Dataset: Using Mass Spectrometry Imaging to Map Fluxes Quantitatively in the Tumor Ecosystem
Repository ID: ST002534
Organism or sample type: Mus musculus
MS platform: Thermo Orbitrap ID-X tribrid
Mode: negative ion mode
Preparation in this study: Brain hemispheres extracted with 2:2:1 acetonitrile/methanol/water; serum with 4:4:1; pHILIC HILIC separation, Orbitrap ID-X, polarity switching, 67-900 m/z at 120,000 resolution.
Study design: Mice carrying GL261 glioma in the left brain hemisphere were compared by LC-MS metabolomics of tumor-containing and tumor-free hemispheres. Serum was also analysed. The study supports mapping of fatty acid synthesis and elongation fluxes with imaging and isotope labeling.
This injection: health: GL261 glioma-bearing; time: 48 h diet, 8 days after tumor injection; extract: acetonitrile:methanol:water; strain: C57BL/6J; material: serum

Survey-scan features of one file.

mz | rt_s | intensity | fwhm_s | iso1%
74.024 | 375 | 5.8e5 | 6 | -
89.025 | 375 | 5.0e5 | 8 | 1
183.070 | 375 | 4.9e5 | 10 | -
167.066 | 375 | 4.8e5 | 8 | -
184.074 | 375 | 4.8e5 | 10 | -
88.041 | 375 | 4.0e5 | 6 | -
146.046 | 375 | 4.0e5 | 6 | -
181.064 | 375 | 3.8e5 | 10 | -
179.057 | 375 | 3.4e5 | 10 | -
371.161 | 375 | 2.8e5 | 10 | -
91.051 | 375 | 2.8e5 | 6 | -
116.035 | 375 | 2.2e5 | 10 | -
368.151 | 375 | 2.1e5 | 10 | -
104.035 | 375 | 1.9e5 | 10 | 3
91.031 | 375 | 1.8e5 | 8 | 8
90.028 | 375 | 1.7e5 | 19 | -
123.049 | 375 | 1.6e5 | 10 | -
102.028 | 375 | 1.5e5 | 12 | -
74.024 | 377 | 4.9e5 | 12 | -
180.060 | 377 | 3.0e5 | 10 | -
221.054 | 377 | 1.5e5 | 12 | -
94.981 | 379 | 1.3e6 | 6 | -
92.035 | 379 | 9.9e5 | 10 | -
88.041 | 379 | 6.7e5 | 10 | -
91.051 | 379 | 5.3e5 | 10 | -
89.025 | 379 | 4.9e5 | 12 | 1
74.024 | 379 | 4.8e5 | 12 | -
76.970 | 379 | 4.0e5 | 10 | -
130.063 | 379 | 3.9e5 | 10 | 4
316.147 | 379 | 3.5e5 | 10 | 6
89.044 | 379 | 1.8e5 | 10 | 1
91.032 | 379 | 1.5e5 | 12 | 9
146.047 | 381 | 9.7e5 | 10 | -
149.056 | 381 | 9.6e5 | 8 | -
88.041 | 381 | 5.4e5 | 12 | -
91.051 | 381 | 4.1e5 | 12 | -
150.060 | 381 | 2.1e5 | 8 | 8
92.035 | 383 | 7.7e5 | 15 | -
148.053 | 383 | 7.7e5 | 10 | -
147.050 | 383 | 6.7e5 | 10 | 1
